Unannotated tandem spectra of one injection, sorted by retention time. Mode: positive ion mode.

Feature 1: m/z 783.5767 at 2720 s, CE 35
[
263.901/2
502.418/100
503.374/2
520.291/74
520.950/5
599.487/6
642.359/11
752.283/15
]

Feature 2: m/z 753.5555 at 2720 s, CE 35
[
327.104/9
369.326/10
402.465/8
405.207/9
423.431/13
474.833/8
477.348/8
477.996/16
478.908/7
485.240/20
501.212/14
502.376/9
520.173/15
572.341/7
591.452/8
633.450/8
675.500/9
676.638/8
699.009/10
706.716/11
717.616/7
722.823/8
723.862/38
724.783/10
732.598/19
735.325/100
737.311/9
739.248/19
]

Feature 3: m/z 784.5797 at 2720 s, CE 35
[
329.271/19
374.362/32
377.860/12
387.335/37
427.045/15
442.923/23
448.233/29
474.903/15
477.016/29
502.599/100
503.307/77
504.535/71
512.920/25
520.490/23
521.499/85
522.445/27
548.460/34
553.557/26
587.529/11
625.208/33
640.486/16
643.640/100
694.179/17
695.083/19
735.650/41
738.157/34
749.322/26
775.146/94
]

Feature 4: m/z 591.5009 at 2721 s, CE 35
[
187.150/1
243.264/8
257.267/2
261.302/32
279.294/3
299.331/3
311.375/1
313.265/73
317.255/18
335.245/59
353.143/1
354.051/2
369.176/2
443.029/4
443.971/3
499.429/3
517.397/1
573.393/100
575.059/6
576.158/7
577.126/2
]

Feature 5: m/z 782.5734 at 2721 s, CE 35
[
502.467/100
520.265/77
599.831/3
641.526/7
653.139/4
]

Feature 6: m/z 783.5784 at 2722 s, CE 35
[
349.004/8
502.373/95
503.437/33
504.346/9
505.015/7
520.374/100
521.204/6
585.960/10
599.576/4
600.433/16
621.714/10
765.172/6
]

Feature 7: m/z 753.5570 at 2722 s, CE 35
[
313.325/16
339.273/19
341.373/25
419.382/21
441.980/22
477.450/29
479.084/22
485.409/26
493.338/19
501.095/22
550.844/24
553.349/25
573.423/24
580.835/39
591.505/24
601.853/17
633.206/17
635.307/19
639.302/37
641.404/20
649.457/17
675.157/35
697.429/31
699.266/19
723.059/65
724.713/30
735.037/100
735.721/57
]

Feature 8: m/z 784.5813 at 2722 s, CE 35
[
285.216/16
317.276/6
335.714/7
337.045/26
370.370/8
387.282/27
406.162/10
432.234/23
439.959/15
502.762/53
503.551/36
504.431/31
521.477/19
522.375/4
555.253/11
556.474/20
582.353/16
601.655/46
609.490/22
643.432/100
659.839/16
717.244/7
734.866/4
738.561/3
766.794/45
]

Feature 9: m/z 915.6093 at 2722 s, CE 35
[
293.996/61
354.125/29
436.295/17
524.438/53
535.860/18
540.445/21
549.460/66
575.460/21
588.298/18
657.011/26
659.553/33
688.362/32
693.353/15
707.494/21
711.888/21
753.555/20
801.308/43
810.117/29
811.829/100
817.518/42
834.171/85
854.782/30
855.800/35
883.739/31
897.632/93
898.870/33
899.511/28
900.603/20
]

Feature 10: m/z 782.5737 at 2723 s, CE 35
[
365.370/5
477.161/3
501.886/8
502.500/100
520.539/89
745.757/3
]

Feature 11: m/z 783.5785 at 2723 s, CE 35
[
369.345/2
443.196/5
477.302/30
502.395/100
503.443/15
520.323/37
521.484/5
598.439/2
599.522/5
606.515/4
640.570/5
642.696/11
676.366/2
737.148/9
]

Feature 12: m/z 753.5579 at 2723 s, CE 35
[
267.320/8
332.235/12
387.182/9
405.187/14
422.200/9
427.024/12
461.094/17
479.234/12
484.751/38
486.341/8
499.080/15
502.247/11
543.858/12
553.429/26
641.625/11
663.067/12
664.256/8
670.376/9
675.201/21
679.121/9
717.138/22
722.947/33
723.838/15
724.851/9
735.221/100
736.242/12
738.024/13
739.401/8
]

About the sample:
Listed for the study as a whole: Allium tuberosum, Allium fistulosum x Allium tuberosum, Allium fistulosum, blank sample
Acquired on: LTQ-FT (Thermo Fisher Scientific)
This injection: tissue: leaf; cultivar: Nakamidori; organism: Allium fistulosum x Allium tuberosum
Project: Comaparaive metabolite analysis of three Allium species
